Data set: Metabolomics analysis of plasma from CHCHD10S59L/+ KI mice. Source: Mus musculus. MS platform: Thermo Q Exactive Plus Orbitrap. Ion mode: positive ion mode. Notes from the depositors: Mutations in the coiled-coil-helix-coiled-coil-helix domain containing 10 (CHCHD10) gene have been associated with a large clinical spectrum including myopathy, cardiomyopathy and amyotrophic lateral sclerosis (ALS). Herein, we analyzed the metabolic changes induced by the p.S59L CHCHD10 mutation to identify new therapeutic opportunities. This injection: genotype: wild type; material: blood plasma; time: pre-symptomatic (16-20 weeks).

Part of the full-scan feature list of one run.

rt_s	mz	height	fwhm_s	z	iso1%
152	115.054	5.4e5	2	-	-
152	466.177	2.8e5	10	-	-
153	516.363	1.4e6	13	1	34
153	197.165	3.6e5	7	-	-
153	617.387	2.8e5	7	-	-
153	223.145	1.5e6	6	1	15
153	291.244	9.3e5	9	-	-
153	311.159	6.1e5	3	-	-
153	278.176	2.7e5	4	-	-
153	325.249	1.0e6	5	-	-
153	151.116	8.4e5	6	-	-
153	186.124	6.8e5	5	-	-
153	327.009	2.7e5	13	-	-
153	61.041	2.1e6	34	-	-
153	504.835	4.8e5	19	-	-
154	367.272	1.4e6	9	-	-
154	199.181	9.4e5	8	1	17
154	469.253	8.1e5	12	1	32
154	71.086	6.8e5	10	-	-
154	143.118	6.1e5	5	-	-
154	113.133	2.9e5	9	-	-
154	363.211	1.5e6	11	1	30
154	213.124	8.6e5	6	-	-
154	423.432	6.6e5	5	-	-
154	485.248	6.5e5	22	1	34
154	379.215	4.1e5	13	-	-
154	486.824	4.0e5	8	-	-
154	99.118	3.8e5	8	-	-
154	280.264	3.6e5	8	-	-
154	126.092	3.2e5	5	-	-
154	432.197	2.7e5	2	-	-
154	85.102	7.4e5	12	-	-
154	242.187	6.1e5	6	-	-
154	416.201	5.2e5	4	-	-
154	182.155	3.1e5	6	-	-
154	187.145	1.4e6	7	1	13
154	210.111	7.8e5	3	-	-
154	473.248	3.7e5	16	-	-
155	212.140	9.2e5	7	-	-
155	169.070	3.3e5	2	-	-
155	368.276	3.2e5	8	-	-
155	169.098	2.8e5	5	-	-
155	74.097	1.3e6	2	-	-
155	270.143	1.0e6	3	1	13
155	150.128	5.4e5	75	-	-
155	257.075	6.2e5	2	-	-
155	445.254	4.3e5	16	-	-
155	152.107	2.6e5	7	-	-
156	280.164	1.3e6	2	-	-
156	300.291	4.9e5	5	1	28
156	254.148	3.8e5	2	-	-
156	449.150	3.6e5	9	-	-
156	324.201	3.6e5	3	-	-
156	155.107	6.3e5	8	-	-
156	426.186	5.5e5	10	-	-
156	428.220	4.6e5	5	-	-
156	375.020	3.5e5	5	-	-
157	392.201	1.4e6	10	1	24
157	279.084	4.3e5	5	-	-
157	399.298	3.4e5	8	-	-
157	172.206	6.9e5	10	-	-
157	419.238	4.1e5	17	-	-
158	140.082	6.3e5	3	-	-
158	228.135	2.9e5	5	-	-
158	339.229	3.2e5	37	-	-
158	377.182	3.1e5	9	-	-
159	375.403	3.3e5	4	1	24
159	395.256	5.6e5	8	-	-
159	357.105	1.8e6	7	1	20
159	487.264	5.0e5	19	-	-
159	257.095	3.9e5	6	-	-
159	401.350	2.9e5	5	-	-
159	374.200	2.7e5	10	-	-
160	140.082	6.3e5	3	-	-
160	186.149	1.8e6	7	1	13
160	255.098	1.1e6	6	-	-
160	342.141	6.8e5	3	-	-
160	228.124	5.5e5	6	-	-
160	373.196	1.2e6	12	-	-
161	319.224	7.1e5	6	-	-
161	216.135	4.8e5	6	-	-
161	274.166	4.2e5	6	-	-
161	278.107	3.2e5	7	-	-
161	155.107	6.6e5	26	-	-
162	139.076	9.1e5	6	-	-
162	112.051	8.8e5	6	-	-
162	395.401	1.0e6	12	1	29
162	261.193	3.9e5	6	-	-
162	74.097	1.6e6	31	-	-
163	204.087	7.0e5	13	-	-
163	216.124	9.2e5	6	-	-
163	238.156	6.7e5	6	-	-
163	327.202	5.6e5	6	-	-
163	296.137	4.1e5	6	-	-
163	138.055	3.9e5	9	-	-
163	344.229	1.5e6	6	-	-
163	371.180	2.7e5	18	-	-
165	163.087	3.8e5	7	-	-
166	378.186	3.7e5	10	-	-
167	461.248	3.4e5	19	-	-
167	158.191	6.2e5	10	-	-
167	385.159	1.9e6	10	1	23
167	533.327	1.4e6	11	1	30
167	498.290	5.9e5	11	-	-
167	304.165	5.7e5	9	-	-
167	235.100	3.2e5	7	-	-
167	383.266	9.1e5	7	-	-
167	301.177	4.5e5	5	-	-
168	342.141	7.4e5	1	-	-
168	302.168	1.7e6	9	-	-
168	462.269	4.0e5	10	-	-
169	214.253	4.2e5	10	-	-
170	253.101	7.1e5	8	-	-
170	223.093	2.7e5	6	-	-
170	516.300	6.1e5	10	-	-
170	425.191	3.1e5	12	-	-
170	544.322	1.3e6	13	-	-
170	628.540	8.4e5	19	-	-
170	347.180	6.4e5	9	-	-
170	430.226	5.8e5	10	-	-
170	372.139	4.8e5	9	-	-
170	303.171	3.8e5	8	-	-
171	284.332	8.2e5	10	1	25
171	393.222	6.1e5	13	-	-
171	480.279	4.5e5	10	-	-
171	627.537	1.9e6	18	-	-
171	531.346	1.2e6	24	-	-
171	538.398	2.7e5	7	-	-
172	169.076	9.8e5	8	-	-
172	322.137	3.7e5	8	-	-
172	72.045	3.9e5	7	-	-
172	244.191	3.8e5	8	-	-
172	226.155	1.5e6	7	1	13
172	361.159	1.3e6	20	1	22
172	185.165	4.8e5	7	-	-
172	237.106	3.8e5	15	-	-
172	228.171	3.1e5	7	-	-
173	163.031	1.0e6	8	1	13
173	244.166	9.3e5	7	-	-
173	179.044	5.5e5	8	-	-
173	545.325	4.7e5	13	-	-
173	222.069	3.6e5	9	-	-
173	179.026	3.1e5	7	-	-
173	195.057	6.6e5	9	1	13
173	138.995	5.7e5	9	-	-
173	353.256	3.9e5	8	-	-
173	142.078	3.3e5	8	-	-
173	319.275	4.1e5	11	-	-
173	519.254	3.2e5	20	-	-
174	177.047	1.7e6	9	1	13
174	207.039	8.5e5	7	-	-
174	225.050	8.4e5	9	1	15
174	181.042	4.2e5	7	-	-
174	342.141	3.6e5	2	-	-
174	188.201	3.4e5	9	-	-
174	224.056	3.4e5	8	-	-
174	441.186	3.0e5	10	-	-
175	391.206	1.5e6	9	-	-
176	388.134	2.6e5	9	-	-
176	392.210	4.1e5	9	-	-
176	400.380	2.9e5	11	-	-
176	599.505	2.8e5	18	-	-
176	283.214	3.8e5	6	1	21
177	258.109	4.0e5	6	-	-
177	417.186	3.3e5	15	-	-
177	112.051	2.0e6	6	1	5
177	335.144	1.5e6	8	-	-
177	151.097	3.4e5	36	-	-
177	402.359	3.1e5	11	1	25
178	217.119	4.6e5	6	-	-
178	561.348	4.4e5	14	-	-
178	274.275	3.9e5	10	-	-
178	336.147	2.6e5	8	-	-
179	275.161	5.2e5	5	-	-
179	503.259	4.3e5	21	-	-
179	365.154	2.7e5	10	-	-
179	165.103	8.3e5	6	1	12
179	377.181	7.0e5	9	-	-
179	288.152	5.0e5	7	1	27
179	299.209	2.8e5	7	-	-
180	395.255	3.7e5	8	-	-
180	342.140	5.4e5	1	-	-
180	254.095	3.1e5	9	-	-
180	400.207	3.3e5	7	1	27
180	166.073	1.3e6	6	1	9
181	386.163	4.7e5	9	-	-
181	372.348	3.1e5	10	1	30
182	284.161	2.0e6	5	1	13
182	127.073	7.3e5	5	-	-
182	416.173	3.2e5	9	-	-
183	385.159	2.0e6	9	-	-
183	258.117	6.0e5	7	-	-
183	72.082	3.3e5	39	-	-
183	445.253	3.3e5	10	-	-
183	415.170	1.3e6	9	-	-
183	431.202	3.7e5	20	-	-
184	604.540	3.5e5	18	-	-
184	190.050	6.3e5	7	-	-
185	603.537	7.6e5	18	-	-
185	335.180	4.8e5	7	1	26
185	153.028	7.7e5	6	1	14
185	327.193	3.1e5	5	-	-
185	389.259	2.7e5	6	-	-
185	211.047	4.3e5	4	-	-
185	273.106	2.8e5	7	-	-
186	223.053	1.7e6	6	1	13
186	179.044	1.4e6	6	-	-
186	224.066	8.9e5	5	-	-
186	142.078	7.1e5	3	-	-
186	372.139	5.8e5	8	-	-
186	223.072	3.7e5	5	-	-
186	84.045	3.3e5	5	-	-
186	191.063	2.8e5	5	-	-
187	388.255	1.4e6	7	-	-
187	111.045	4.8e5	5	-	-
187	449.248	4.3e5	11	-	-
187	141.070	3.9e5	6	-	-
187	407.201	1.0e6	6	1	24
187	443.201	4.9e5	9	-	-
187	403.170	4.4e5	11	-	-
187	374.163	3.2e5	8	-	-
187	152.035	2.7e5	6	-	-
187	130.050	1.0e6	4	-	-
187	158.154	8.0e5	41	-	-
187	117.070	5.7e5	5	-	-
187	419.165	5.0e5	8	-	-
187	321.164	2.8e5	9	-	-
188	74.097	1.4e6	3	-	-
188	373.159	1.3e6	9	-	-
188	202.108	1.0e6	5	1	13
188	155.107	4.0e5	5	-	-
188	209.073	2.0e6	5	1	16
188	226.100	1.3e6	5	1	18
188	223.989	6.8e5	75	-	-
188	141.010	2.8e5	3	-	-
188	242.112	3.5e5	4	-	-
188	150.059	3.3e5	2	-	-
189	156.102	4.6e5	6	-	-
189	320.144	3.5e5	8	-	-
189	419.201	3.2e5	5	-	-
189	600.348	3.0e5	4	-	-
189	281.223	2.9e5	4	-	-
189	137.096	5.8e5	4	-	-
190	197.129	1.5e6	5	-	-
190	141.959	9.3e5	43	-	-
190	213.160	7.1e5	2	-	-
190	237.092	5.3e5	2	-	-
190	104.071	4.4e5	5	-	-
190	238.193	1.3e6	3	-	-
190	336.147	4.4e5	2	-	-
191	116.062	1.1e6	2	-	-
191	238.388	4.6e5	2	-	-
191	60.045	6.7e5	44	-	-
191	132.066	4.2e5	4	-	-
191	429.186	9.7e5	5	-	-
191	228.270	9.1e5	7	-	-
192	240.000	1.4e6	3	-	-
192	191.044	1.9e6	6	-	-
192	115.051	5.4e5	2	-	-
192	238.391	9.5e5	2	-	-
192	144.094	6.5e5	7	-	-
192	348.146	1.1e6	3	-	-
192	154.078	9.4e5	4	-	-
192	239.200	7.1e5	9	-	-
192	59.773	5.6e5	5	-	-
192	59.650	5.1e5	3	-	-
193	153.070	9.7e5	7	-	-
193	165.028	1.9e6	8	-	-
193	168.039	1.4e6	5	-	-
193	237.812	1.1e6	5	-	-
193	67.055	7.2e5	8	-	-
193	70.066	5.0e5	43	-	-
194	129.070	1.4e6	6	-	-
194	182.063	1.3e6	7	-	-
194	167.007	1.2e6	6	-	-
194	137.015	1.1e6	5	-	-
194	109.102	5.9e5	3	-	-
194	128.062	2.0e6	7	-	-
194	141.010	1.6e6	7	-	-
194	116.062	1.4e6	3	-	-
194	238.392	1.0e6	2	-	-
194	59.774	8.7e5	6	-	-
194	238.579	8.5e5	9	-	-
194	167.044	8.5e5	9	-	-
194	336.147	8.1e5	4	-	-
194	149.024	7.5e5	15	-	-
194	367.272	7.4e5	1	-	-
194	59.277	5.9e5	9	-	-
194	237.624	5.8e5	9	-	-
194	350.154	1.3e6	7	-	-
194	59.650	5.0e5	3	-	-
195	104.071	5.3e5	2	-	-
195	151.031	1.9e6	9	-	-
195	99.000	6.4e5	5	-	-
195	223.090	1.5e6	7	-	-
195	118.066	5.7e5	6	-	-
195	128.016	2.1e6	8	-	-
196	445.217	8.8e5	13	-	-
196	59.774	7.3e5	3	-	-
196	138.995	7.2e5	4	-	-
196	149.015	6.1e5	3	-	-
196	154.023	1.5e6	9	-	-
196	405.149	8.0e5	1	-	-
196	477.243	8.7e5	10	-	-
196	143.086	7.8e5	9	-	-
197	389.154	1.1e6	7	-	-
197	237.809	1.0e6	4	-	-
197	238.202	9.4e5	5	-	-
197	321.154	8.5e5	8	-	-
197	164.034	7.0e5	10	-	-
197	116.062	1.3e6	3	-	-
197	430.254	7.4e5	7	-	-
197	461.212	5.2e5	3	-	-
198	139.988	6.7e5	4	-	-
198	237.092	6.6e5	2	-	-
198	387.175	5.8e5	2	-	-
198	166.087	4.7e5	11	-	-
198	61.041	1.6e6	15	-	-
198	321.144	1.6e6	10	-	-
198	416.173	6.4e5	7	-	-
198	118.066	2.8e5	4	-	-
199	124.087	4.4e5	86	-	-
199	405.149	4.2e5	2	-	-
199	136.022	3.2e5	4	-	-
199	490.819	7.2e5	20	-	-
199	159.970	3.3e5	7	-	-
200	363.138	4.1e5	4	-	-
200	194.118	7.2e5	164	-	-
200	123.056	3.0e5	3	-	-
200	329.006	3.0e5	2	-	-
200	83.061	1.7e6	4	-	-
200	392.210	6.5e5	6	-	-
200	120.102	4.5e5	116	-	-
200	169.978	3.5e5	4	-	-
200	172.153	3.2e5	2	-	-
200	527.851	6.7e5	32	1	38
200	561.349	4.6e5	7	-	-
200	505.275	3.8e5	12	-	-
200	419.201	3.6e5	1	-	-
200	102.056	3.2e5	156	-	-
201	172.134	1.1e6	30	-	-
201	192.069	5.2e5	35	-	-
201	333.164	3.1e5	5	-	-
201	546.337	2.9e5	2	-	-
201	405.186	1.5e6	13	1	24
201	435.396	1.0e6	6	-	-
201	331.148	9.2e5	6	-	-
201	144.983	6.5e5	5	-	-
201	223.053	6.0e5	6	-	-
201	147.085	5.5e5	33	-	-
201	256.264	4.3e5	11	-	-
201	113.964	3.6e5	80	-	-
201	477.207	3.0e5	7	-	-
201	544.322	2.9e5	6	-	-
201	361.159	9.3e5	7	-	-
201	308.132	5.6e5	5	-	-
201	150.128	5.3e5	32	-	-
201	447.379	4.4e5	9	-	-
201	155.107	4.4e5	30	-	-
202	391.207	1.4e6	8	-	-
202	174.077	1.1e6	6	-	-
202	158.118	2.9e5	32	-	-
202	222.114	2.8e5	5	-	-
202	254.095	1.7e6	5	1	16
202	223.989	7.6e5	85	-	-
202	195.123	3.9e5	159	-	-
202	409.381	2.7e5	10	-	-
202	226.144	3.3e5	29	-	-
202	321.128	3.2e5	7	-	-
202	239.149	3.0e5	30	-	-
202	325.249	3.0e5	30	-	-
202	185.165	2.9e5	6	-	-
202	192.139	2.9e5	31	-	-
202	215.085	2.8e5	33	-	-
203	377.191	3.0e5	8	-	-
203	446.376	1.4e6	8	-	-
203	363.175	1.1e6	12	-	-
203	227.176	6.3e5	7	-	-
203	224.084	6.2e5	31	-	-
203	151.097	3.3e5	32	-	-
203	256.074	6.9e5	6	-	-
203	242.113	5.3e5	6	-	-
204	240.115	1.3e6	6	1	16
204	245.096	5.2e5	6	-	-
205	488.183	3.4e5	5	-	-
205	144.081	1.1e6	5	1	11
205	149.108	4.4e5	7	-	-
206	487.180	1.3e6	5	-	-
206	144.983	5.3e5	3	-	-
206	473.260	5.3e5	10	1	32
206	385.282	5.2e5	8	1	26
206	109.102	4.9e5	32	-	-
206	403.170	3.4e5	12	-	-
206	360.147	4.2e5	9	-	-
208	359.144	2.0e6	10	-	-
208	365.200	5.6e5	8	1	25
208	429.186	9.6e5	8	-	-
209	144.081	8.4e5	3	-	-
209	205.134	3.4e5	7	1	22
209	285.291	1.5e6	10	1	19
